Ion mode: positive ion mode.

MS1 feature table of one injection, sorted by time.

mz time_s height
101.012 817 8.1e0
291.886 817 6.8e0
466.231 818 3.1e1
125.975 819 1.4e1
223.987 819 1.4e1
158.960 819 1.5e1
291.597 819 1.4e1
491.244 819 9.1e0
101.075 820 1.8e1
711.177 820 1.1e1
149.026 820 6.3e0
448.219 820 2.2e1
537.155 820 2.0e1
115.969 821 3.3e1
153.955 821 7.1e0
541.148 821 3.7e1
639.080 822 1.4e1
137.968 822 9.1e0
302.962 822 4.1e1
145.952 822 2.7e1
536.151 822 1.7e1
111.983 823 8.1e0
790.516 823 6.1e0
270.087 823 4.1e1
186.981 823 3.1e1
340.338 823 2.4e1
100.018 824 1.5e1
117.968 824 1.4e1
304.947 825 1.3e1
319.277 825 7.1e0
178.990 825 6.1e0
271.088 825 1.7e1
156.992 825 1.3e1
144.988 825 7.2e0
606.554 825 6.1e0
537.143 826 1.5e1
223.981 827 2.2e1
291.598 827 1.4e1
137.973 827 8.9e0
145.959 827 2.4e1
153.966 827 1.1e1
527.187 827 9.1e0
987.444 827 7.1e0
337.261 828 2.0e1
101.014 828 1.0e1
243.878 828 3.9e1
491.249 828 7.1e0
541.148 829 4.2e1
165.992 829 2.0e1
241.875 829 1.6e1
302.967 829 4.3e1
128.956 829 1.3e1
438.359 830 8.1e0
795.462 830 6.1e0
145.953 831 2.4e1
639.087 831 1.7e1
448.228 831 2.3e1
186.973 832 3.0e1
751.438 832 6.1e0
141.984 832 4.9e1
186.979 832 3.3e1
100.015 832 1.7e1
243.881 833 3.5e1
101.968 833 7.1e0
184.982 834 5.7e1
270.085 834 2.4e1
524.336 834 2.2e1
101.073 834 1.8e1
290.605 834 1.4e1
178.989 834 6.6e0
153.956 834 6.1e0
140.997 835 4.4e1
245.872 836 2.0e1
110.025 836 2.0e1
256.898 836 1.1e1
102.511 836 5.4e0
186.976 837 3.1e1
110.022 837 2.1e1
139.026 837 6.1e0
156.993 837 1.1e1
100.964 837 7.1e0
590.530 837 7.1e0
182.960 838 2.8e1
241.875 838 2.0e1
302.868 838 6.1e0
128.958 838 8.8e0
758.505 838 7.7e0
113.969 839 1.7e1
554.545 839 9.1e0
417.213 839 1.4e1
639.097 839 8.3e0
599.369 841 1.6e1
100.013 841 1.5e1
256.903 841 1.4e1
102.034 841 6.1e0
286.892 841 1.4e1
244.881 841 7.1e0
242.878 841 6.2e0
165.991 842 2.3e1
141.956 842 2.1e1
245.873 842 2.0e1
241.884 842 1.7e1
100.019 842 1.5e1
128.951 842 9.1e0
447.224 842 8.1e0
604.549 842 6.1e0
112.521 842 3.6e1
263.231 843 1.2e1
142.991 844 2.4e1
602.509 844 8.1e0
243.877 844 4.3e1
117.966 844 1.0e1
158.964 845 1.7e1
137.967 845 9.1e0
140.996 845 5.1e1
486.082 845 1.3e1
487.312 845 9.4e0
638.617 845 8.1e0
291.892 845 7.2e0
624.620 845 6.7e0
751.467 845 6.1e0
485.087 846 2.7e1
158.961 846 1.7e1
928.169 846 6.1e0
145.957 846 3.2e1
284.901 846 2.2e1
101.967 847 8.1e0
337.255 847 2.0e1
178.986 847 7.1e0
100.976 847 6.1e0
465.220 847 6.1e0
223.978 848 2.9e1
144.981 848 1.5e1
466.384 848 1.4e1
182.959 848 3.8e1
141.985 849 4.5e1
186.980 849 3.3e1
578.531 849 1.1e1
524.479 849 6.1e0
510.390 849 6.1e0
165.987 849 2.2e1
101.512 849 1.8e1
128.954 849 7.0e0
243.877 850 5.2e1
566.511 850 1.2e1
113.019 851 3.7e1
156.993 851 1.5e1
336.140 851 1.1e1
114.017 851 9.5e0
534.460 851 6.9e0
478.399 851 6.9e0
550.382 851 1.8e1
149.028 852 8.1e0
867.243 852 7.1e0
440.381 852 6.1e0
377.307 852 6.1e0
115.965 852 2.5e1
663.414 852 7.1e0
271.073 853 2.5e1
352.308 853 1.7e1
693.400 853 1.6e1
167.989 853 7.1e0
182.960 853 3.1e1
618.561 853 8.1e0
178.986 853 5.6e0
729.434 854 1.5e1
101.017 854 8.1e0
100.016 855 2.0e1
728.430 856 3.9e1
337.260 856 1.6e1
487.324 856 1.5e1
241.868 856 1.3e1
385.172 856 3.6e1
693.393 856 2.3e1
649.363 856 1.2e1
100.964 856 1.1e1
384.177 857 5.0e1
114.021 857 7.1e0
869.214 857 6.1e0
712.410 857 4.4e1
497.275 857 4.4e1
581.358 857 1.9e1
271.081 857 1.9e1
758.527 857 1.3e1
634.380 858 3.9e1
615.367 858 3.8e1
573.357 858 2.2e1
813.341 858 2.1e1
223.982 858 2.0e1
646.572 858 9.1e0
117.960 858 6.1e0
615.356 858 4.3e1
601.384 858 2.0e1
110.021 858 2.0e1
767.319 858 1.7e1
594.555 858 1.1e1
616.367 859 5.1e1
650.598 859 1.0e1
291.886 859 8.1e0
182.188 859 7.1e0
142.990 859 2.3e1
102.133 859 7.1e0
256.906 860 1.5e1
154.964 860 8.8e0
533.357 861 1.5e1
443.301 861 2.1e1
592.531 861 1.1e1
182.965 862 3.1e1
632.570 862 1.2e1
590.518 862 1.2e1
243.876 862 5.3e1
223.987 862 1.6e1
619.387 862 1.5e1
596.572 863 9.0e0
417.214 863 8.1e0
311.250 863 2.8e1
466.237 863 1.9e1
575.354 863 1.0e1
137.970 863 8.1e0
480.423 864 1.1e1
685.051 864 6.1e0
158.963 864 1.7e1
271.088 864 1.4e1
356.278 864 6.1e0
490.409 864 6.1e0
483.218 865 1.0e1
524.478 865 8.6e0
102.132 865 8.1e0
186.982 865 3.9e1
534.465 866 9.1e0
355.266 866 2.2e1
101.013 866 1.1e1
165.986 867 2.2e1
125.975 867 9.1e0
494.465 867 8.1e0
751.456 867 5.1e0
448.226 868 3.6e1
536.486 868 1.3e1
290.599 868 1.2e1
156.992 868 9.3e0
546.472 868 8.5e0
113.968 869 1.8e1
504.413 869 1.2e1
602.514 869 8.1e0
167.982 869 7.1e0
541.158 870 2.8e1
101.510 870 1.3e1
138.985 870 1.2e1
114.019 870 1.1e1
638.610 870 8.1e0
113.019 870 3.7e1
142.993 870 2.0e1
367.172 870 1.2e1
154.959 870 1.0e1
532.437 870 9.1e0
115.969 871 3.2e1
443.295 871 1.2e1
583.565 871 1.2e1
540.383 871 9.1e0
313.895 871 7.1e0
147.944 871 5.1e0
140.997 871 5.2e1
223.984 871 2.0e1
293.872 872 1.1e1
286.901 872 1.1e1
483.237 873 1.6e1
113.972 873 1.3e1
100.963 873 7.2e0
113.518 873 7.1e0
662.584 873 1.2e1
137.965 873 8.1e0
508.447 874 1.5e1
552.501 874 1.4e1
640.102 874 1.0e1
569.539 874 8.1e0
758.532 874 6.1e0
111.699 874 5.1e0
270.088 874 3.8e1
537.154 874 8.1e0
558.467 874 7.4e0
101.966 874 7.1e0
389.804 874 5.2e0
448.231 875 4.3e1
566.531 875 1.6e1
186.980 875 3.9e1
578.523 875 1.3e1
100.957 875 1.0e1
539.152 876 5.3e1
165.992 876 2.0e1
100.016 876 2.0e1
617.555 876 8.1e0
490.406 876 8.1e0
541.147 876 3.0e1
101.077 876 2.1e1
534.448 876 1.4e1
284.904 877 2.6e1
117.973 877 1.2e1
527.196 877 7.1e0
579.515 877 7.1e0
256.255 878 5.0e1
480.413 878 1.8e1
241.877 878 1.4e1
618.544 878 1.4e1
270.595 878 1.3e1
533.444 878 7.1e0
632.552 878 1.2e1
625.596 878 7.1e0
321.175 878 6.1e0
186.978 879 3.6e1
580.539 879 1.9e1
927.167 879 1.2e1
182.962 879 3.5e1
496.464 879 1.1e1
436.354 879 1.0e1
156.992 879 5.8e0
606.544 880 2.1e1
659.242 880 2.0e1
483.242 880 1.4e1
290.596 880 1.4e1
562.493 880 1.0e1
555.523 880 7.7e0
284.900 880 3.1e1
537.505 880 5.1e0
637.257 881 5.0e1
311.244 881 4.8e1
566.517 881 2.4e1
494.448 881 1.9e1
590.527 881 1.7e1
302.959 881 1.7e1
594.548 881 2.1e1
542.147 881 1.1e1
617.383 882 1.7e1
632.569 882 1.4e1
596.562 882 1.3e1
599.367 882 1.3e1
113.967 882 1.1e1
610.579 882 1.4e1
529.352 883 2.3e1
620.577 883 1.9e1
617.534 883 9.1e0
589.501 883 9.1e0
606.553 883 1.9e1
286.897 883 1.8e1
482.430 883 1.7e1
548.471 883 1.4e1
470.441 883 1.0e1
565.500 884 1.1e1
731.370 884 3.2e1
223.987 884 2.3e1
673.377 885 1.3e1
484.460 885 1.2e1
553.496 885 1.1e1
182.188 885 1.1e1
440.392 885 6.1e0
186.978 885 3.5e1
522.464 885 2.6e1
540.501 885 2.0e1
146.989 885 9.1e0
670.584 885 9.1e0
433.206 885 8.1e0
142.988 886 2.0e1
165.990 886 1.7e1
552.511 886 1.8e1
311.246 887 5.1e1
534.458 887 1.9e1
687.059 887 1.3e1
582.559 887 1.9e1
506.426 887 1.7e1
154.968 888 1.0e1
652.641 888 9.1e0
145.956 888 3.6e1
522.473 888 2.5e1
634.568 888 1.7e1
715.130 888 1.2e1
561.481 888 1.1e1
313.896 888 1.1e1
338.326 888 1.0e1
468.416 889 1.6e1
779.453 889 1.2e1
156.989 889 1.1e1
149.029 889 1.0e1
688.060 889 7.2e0
716.144 889 7.1e0
608.572 889 2.1e1
614.512 889 1.1e1
536.151 889 7.7e0
774.488 889 5.8e0
730.656 889 5.7e0
1082.797 890 1.1e1
633.545 890 8.1e0
675.627 890 7.1e0
660.595 890 1.3e1
580.533 891 2.5e1
758.486 891 1.7e1
650.604 891 1.3e1
521.459 891 1.0e1
497.271 891 9.1e0
602.517 891 1.7e1
538.493 892 2.5e1
644.569 892 1.9e1
